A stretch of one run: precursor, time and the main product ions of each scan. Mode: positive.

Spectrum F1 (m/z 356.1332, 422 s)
[240.197,3]
[256.142,2]
[267.131,3]
[268.128,3]
[270.096,2]
[276.212,4]
[282.009,2]
[292.241,2]
[293.117,3]
[294.184,6]
[295.129,3]
[296.123,9]
[302.972,3]
[310.092,13]
[311.024,5]
[312.238,10]
[313.154,4]
[319.115,3]
[320.159,15]
[320.968,3]
[324.146,7]
[328.145,3]
[337.210,20]
[338.119,100]
[339.069,30]
[340.179,2]
[347.027,4]
[347.764,2]

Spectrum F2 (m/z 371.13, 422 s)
[136.097,2]
[283.168,3]
[289.060,2]
[291.107,3]
[293.163,3]
[298.233,3]
[307.021,3]
[308.104,4]
[309.085,3]
[310.137,8]
[311.109,3]
[312.092,2]
[324.051,5]
[325.040,14]
[326.192,6]
[327.169,11]
[328.244,3]
[334.128,5]
[335.143,14]
[336.137,2]
[338.197,2]
[339.253,4]
[343.062,3]
[344.261,2]
[352.067,41]
[353.028,100]
[354.065,26]
[362.019,4]

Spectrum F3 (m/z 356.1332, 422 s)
[158.072,3]
[160.024,4]
[266.116,4]
[268.152,3]
[270.106,3]
[277.023,3]
[293.040,4]
[294.117,4]
[295.203,7]
[296.259,9]
[297.121,6]
[298.034,5]
[303.255,3]
[310.204,7]
[311.043,19]
[312.163,9]
[313.168,15]
[314.234,5]
[320.019,5]
[321.052,11]
[322.077,5]
[324.991,6]
[328.085,4]
[329.295,5]
[338.187,38]
[339.044,100]
[340.158,25]
[348.090,3]

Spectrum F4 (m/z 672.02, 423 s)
[298.904,4]
[401.283,6]
[442.268,5]
[537.959,7]
[565.268,8]
[573.202,8]
[583.457,7]
[590.972,11]
[597.233,8]
[600.439,5]
[609.172,15]
[610.139,12]
[611.167,10]
[612.146,7]
[618.211,8]
[625.073,6]
[626.134,5]
[627.297,35]
[628.160,19]
[631.400,8]
[633.787,6]
[635.172,17]
[635.928,21]
[636.466,17]
[653.095,100]
[654.095,99]
[655.112,7]
[662.969,6]

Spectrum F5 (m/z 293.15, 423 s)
[190.082,3]
[203.146,2]
[207.114,4]
[218.182,3]
[219.154,3]
[220.209,5]
[226.984,7]
[229.110,5]
[231.008,7]
[232.149,5]
[233.064,8]
[234.066,3]
[246.189,6]
[247.126,19]
[248.142,14]
[249.214,18]
[251.080,2]
[257.034,4]
[260.999,5]
[263.172,5]
[264.242,2]
[265.168,16]
[274.156,17]
[275.065,100]
[276.052,18]
[277.137,2]
[283.184,3]
[283.814,3]

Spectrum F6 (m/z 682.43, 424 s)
[324.808,5]
[508.981,5]
[585.239,4]
[593.269,7]
[594.146,4]
[598.152,4]
[609.070,4]
[610.620,4]
[620.334,6]
[622.473,7]
[623.167,3]
[628.120,7]
[629.010,4]
[637.062,11]
[638.244,23]
[639.443,10]
[646.287,31]
[647.083,6]
[650.947,4]
[655.365,4]
[659.925,3]
[663.684,10]
[664.230,100]
[665.115,36]
[666.487,8]
[670.510,4]
[672.722,9]
[674.165,5]

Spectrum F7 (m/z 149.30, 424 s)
[68.990,12]
[73.060,8]
[79.063,7]
[87.100,23]
[103.113,56]
[105.118,4]
[105.895,11]
[106.896,12]
[107.952,11]
[108.845,9]
[120.027,6]
[120.902,86]
[121.990,12]
[131.015,100]
[131.960,22]
[133.108,25]
[134.027,6]
[139.922,12]

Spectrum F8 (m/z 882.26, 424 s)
[434.280,4]
[461.149,5]
[493.998,7]
[496.142,5]
[510.077,5]
[550.295,5]
[559.142,9]
[616.313,7]
[655.254,9]
[769.834,8]
[784.301,8]
[791.930,5]
[800.301,6]
[802.072,10]
[820.210,8]
[836.078,18]
[837.247,12]
[838.192,15]
[842.224,8]
[845.294,21]
[846.080,15]
[846.689,8]
[859.745,4]
[861.015,20]
[863.376,10]
[864.149,100]
[865.496,5]
[870.357,13]

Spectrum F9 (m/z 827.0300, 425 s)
[336.173,7]
[415.174,13]
[450.049,7]
[472.411,7]
[510.332,7]
[537.135,12]
[542.330,7]
[559.118,8]
[628.471,7]
[639.717,7]
[641.711,7]
[678.327,9]
[691.595,8]
[708.958,12]
[739.005,7]
[746.289,8]
[746.966,11]
[754.226,12]
[763.784,9]
[773.025,8]
[781.279,23]
[782.326,9]
[783.281,24]
[791.334,24]
[808.211,65]
[809.110,100]
[810.261,12]
[818.474,15]

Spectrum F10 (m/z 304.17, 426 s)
[128.069,5]
[142.037,14]
[170.980,23]
[189.058,4]
[206.130,12]
[212.124,4]
[218.130,4]
[230.116,8]
[234.100,4]
[240.235,4]
[242.169,6]
[243.142,4]
[244.135,12]
[245.091,24]
[258.074,23]
[259.116,11]
[260.092,17]
[261.171,7]
[268.087,9]
[269.048,4]
[272.039,4]
[274.117,4]
[275.201,5]
[276.155,12]
[285.160,9]
[286.136,100]
[287.053,26]
[295.107,4]

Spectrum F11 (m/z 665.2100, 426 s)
[364.058,3]
[501.249,3]
[519.162,5]
[520.233,4]
[553.325,3]
[567.209,3]
[575.218,3]
[576.270,5]
[585.381,4]
[586.408,3]
[591.293,3]
[602.471,5]
[611.785,3]
[615.275,4]
[619.184,5]
[620.316,7]
[621.180,12]
[628.204,3]
[629.036,27]
[630.228,5]
[633.582,3]
[635.476,5]
[636.002,22]
[644.186,6]
[646.270,23]
[647.060,100]
[648.153,11]
[655.785,4]

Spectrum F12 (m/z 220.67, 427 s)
[145.894,3]
[147.035,3]
[147.924,2]
[149.993,3]
[151.034,2]
[160.117,4]
[161.084,5]
[161.983,4]
[164.034,12]
[164.890,3]
[173.963,11]
[175.110,8]
[176.034,17]
[177.034,9]
[177.956,19]
[179.007,8]
[185.052,2]
[187.992,4]
[189.028,4]
[191.131,5]
[192.014,14]
[193.124,5]
[202.035,62]
[203.045,100]
[203.993,11]
[205.152,4]
[212.128,3]

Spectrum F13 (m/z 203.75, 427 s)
[93.052,5]
[107.140,3]
[112.935,3]
[125.962,12]
[134.949,10]
[144.066,7]
[148.044,2]
[153.023,3]
[156.107,3]
[157.106,3]
[158.045,4]
[159.028,4]
[159.993,7]
[161.070,9]
[162.096,5]
[168.036,7]
[169.045,27]
[172.070,2]
[175.062,9]
[176.062,18]
[182.104,2]
[185.049,20]
[185.949,100]
[187.023,20]
[187.915,3]
[189.093,6]
[194.160,5]
[195.112,2]

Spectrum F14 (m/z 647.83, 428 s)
[441.144,5]
[548.259,4]
[550.207,3]
[557.944,3]
[559.190,3]
[567.141,4]
[574.415,3]
[575.243,4]
[582.305,4]
[584.266,7]
[585.063,3]
[586.316,9]
[593.307,4]
[593.995,3]
[595.203,3]
[595.788,3]
[602.036,7]
[603.092,17]
[604.051,11]
[604.768,4]
[610.989,15]
[612.172,21]
[616.016,4]
[617.173,4]
[629.099,100]
[630.186,85]
[630.977,14]
[637.924,5]

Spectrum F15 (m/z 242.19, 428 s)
[85.999,2]
[182.098,6]
[196.090,4]
[200.143,13]
[207.107,8]
[214.153,3]
[224.156,100]
[225.028,5]

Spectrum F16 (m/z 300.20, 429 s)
[240.188,3]
[254.178,6]
[255.065,3]
[256.199,4]
[264.168,4]
[272.138,2]
[281.224,3]
[282.116,29]
[283.058,100]
[291.245,2]

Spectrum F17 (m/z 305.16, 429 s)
[146.025,3]
[191.201,5]
[206.059,20]
[207.115,3]
[217.131,4]
[218.157,3]
[231.129,3]
[232.165,4]
[233.233,3]
[234.189,3]
[242.268,3]
[243.081,5]
[244.199,7]
[245.148,8]
[246.046,5]
[258.127,8]
[259.048,13]
[260.158,14]
[261.038,20]
[262.083,11]
[262.921,5]
[269.060,10]
[273.032,9]
[276.072,4]
[277.104,5]
[286.198,26]
[287.113,100]
[288.112,23]

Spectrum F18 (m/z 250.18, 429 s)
[156.046,43]
[173.051,2]
[178.040,2]
[186.988,3]
[188.892,2]
[190.123,8]
[192.004,3]
[202.872,3]
[204.103,9]
[205.057,4]
[206.124,10]
[207.149,4]
[208.058,4]
[214.110,6]
[218.133,3]
[218.977,3]
[220.200,5]
[221.141,7]
[222.105,5]
[232.020,100]
[233.111,15]
[235.136,3]

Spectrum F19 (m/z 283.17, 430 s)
[88.906,59]
[132.993,100]
[142.188,2]
[151.042,3]
[176.993,99]
[195.117,25]
[209.097,2]
[211.184,3]
[218.886,3]
[220.873,12]
[222.096,3]
[223.121,8]
[224.109,6]
[225.103,5]
[236.140,3]
[237.035,10]
[238.023,6]
[239.091,26]
[247.089,8]
[251.097,3]
[255.137,5]
[264.161,13]
[265.090,69]
[266.118,12]
[269.050,3]

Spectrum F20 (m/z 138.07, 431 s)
[58.006,6]
[68.987,10]
[72.000,4]
[80.968,5]
[82.017,14]
[83.872,6]
[94.873,5]
[95.894,92]
[96.927,41]
[97.968,3]
[109.126,3]
[109.954,66]
[110.969,36]
[114.089,6]
[117.032,3]
[120.012,100]
[121.026,41]

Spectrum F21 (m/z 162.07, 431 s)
[118.908,49]
[119.888,100]
[134.083,2]
[143.965,5]
[144.994,4]
[153.072,2]

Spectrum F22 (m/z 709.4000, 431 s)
[269.226,3]
[561.357,4]
[564.252,5]
[566.781,3]
[577.361,2]
[596.539,3]
[620.996,4]
[629.188,4]
[643.489,2]
[647.177,3]
[649.126,4]
[653.309,4]
[654.922,16]
[655.780,2]
[663.014,5]
[664.269,4]
[665.117,16]
[665.870,2]
[673.100,15]
[673.922,10]
[678.742,4]
[681.081,3]
[687.821,9]
[690.490,4]
[691.147,100]
[692.053,27]
[695.201,2]
[699.733,3]

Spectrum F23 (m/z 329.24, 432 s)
[199.123,3]
[203.148,2]
[213.082,2]
[225.089,3]
[226.103,2]
[229.129,3]
[230.142,2]
[231.068,3]
[232.134,2]
[240.268,2]
[241.133,3]
[249.147,5]
[255.089,4]
[257.061,2]
[267.115,6]
[268.073,3]
[269.051,7]
[270.185,6]
[281.957,3]
[283.104,25]
[284.112,77]
[285.071,15]
[286.143,5]
[293.154,13]
[301.216,4]
[311.084,100]
[312.055,26]
[319.909,7]

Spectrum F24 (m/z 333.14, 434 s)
[190.110,2]
[218.174,27]
[219.091,4]
[244.215,3]
[246.103,7]
[255.165,3]
[257.259,3]
[259.119,3]
[269.133,2]
[270.156,3]
[271.196,3]
[272.112,5]
[273.186,7]
[274.167,4]
[286.204,3]
[287.153,12]
[288.181,6]
[289.125,12]
[290.171,5]
[296.981,10]
[298.140,3]
[301.192,5]
[303.113,4]
[305.147,3]
[314.206,14]
[315.105,100]
[316.049,18]
[324.048,5]

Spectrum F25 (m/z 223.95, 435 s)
[120.916,3]
[135.036,2]
[136.032,3]
[148.187,3]
[149.036,3]
[150.142,4]
[163.019,4]
[164.106,8]
[165.049,10]
[167.163,5]
[168.026,3]
[177.031,7]
[178.061,11]
[179.084,7]
[180.038,7]
[181.046,6]
[182.095,6]
[187.998,6]
[188.860,3]
[191.110,5]
[192.011,6]
[193.123,3]
[194.131,3]
[195.033,7]
[196.098,10]
[205.034,61]
[206.087,100]
[207.077,10]

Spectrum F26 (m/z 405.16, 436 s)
[153.958,2]
[228.129,2]
[237.983,3]
[256.142,4]
[285.969,100]
[304.198,5]
[343.096,5]
[344.194,2]
[346.104,2]
[359.121,5]
[360.191,10]
[361.166,9]
[369.111,5]
[370.048,3]
[386.151,9]
[387.077,43]
[388.204,14]

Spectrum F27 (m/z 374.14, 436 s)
[257.193,2]
[292.219,2]
[300.181,2]
[303.076,2]
[310.120,3]
[311.078,5]
[312.140,8]
[313.132,7]
[314.136,7]
[315.236,3]
[316.095,3]
[321.070,3]
[327.067,6]
[328.057,14]
[329.218,10]
[330.112,16]
[331.092,6]
[332.221,2]
[337.269,6]
[338.147,16]
[338.961,13]
[342.273,3]
[344.257,2]
[346.174,5]
[355.160,30]
[356.188,100]
[357.037,33]
[365.386,4]

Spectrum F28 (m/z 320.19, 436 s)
[162.153,2]
[174.021,2]
[176.088,39]
[191.960,3]
[202.042,2]
[216.030,3]
[217.199,2]
[230.152,4]
[231.989,3]
[246.070,5]
[248.183,4]
[256.138,2]
[257.201,3]
[258.173,12]
[260.153,9]
[261.135,3]
[262.166,8]
[274.093,17]
[275.071,6]
[276.118,19]
[284.079,7]
[285.085,3]
[288.138,4]
[290.971,3]
[292.071,8]
[302.104,100]
[302.987,23]
[311.369,3]

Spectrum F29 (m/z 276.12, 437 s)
[176.161,4]
[190.060,5]
[198.220,4]
[203.126,2]
[204.130,3]
[214.071,8]
[215.061,3]
[216.108,9]
[217.995,7]
[230.089,16]
[231.020,3]
[232.010,18]
[233.151,4]
[234.129,4]
[240.148,3]
[240.995,3]
[244.150,5]
[246.131,4]
[247.190,3]
[248.126,6]
[257.165,4]
[258.115,100]
[259.092,14]
[260.258,4]
[261.211,3]

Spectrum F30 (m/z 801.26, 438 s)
[366.105,6]
[458.181,4]
[462.184,9]
[495.245,4]
[570.591,5]
[596.158,5]
[609.969,5]
[617.635,6]
[644.267,6]
[656.439,5]
[669.270,4]
[699.577,7]
[703.042,4]
[724.091,4]
[735.363,5]
[739.449,7]
[741.325,6]
[747.052,5]
[753.266,8]
[755.427,9]
[757.317,14]
[765.035,20]
[765.575,7]
[769.218,4]
[781.161,5]
[783.106,100]
[784.190,16]
[786.869,11]

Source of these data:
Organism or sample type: Spheciospongia vesparium
Instrument: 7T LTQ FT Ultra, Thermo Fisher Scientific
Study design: Dissolved organic matter in reef seawater was profiled to test how sponge metabolism changes its composition. Seawater entering (inhalant) and exiting (exhalent) two Caribbean sponge species was compared with off reef seawater.
Material: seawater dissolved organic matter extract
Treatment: inhalant reef water
Setting: near-shore hard bottom reef
Method: reverse phase LC, positive ESI, FT-ICR
Title: MetaboLights MTBLS281 - GNPS Sponge exhalent seawater contains a unique chemical profile of dissolved organic matter
Accession: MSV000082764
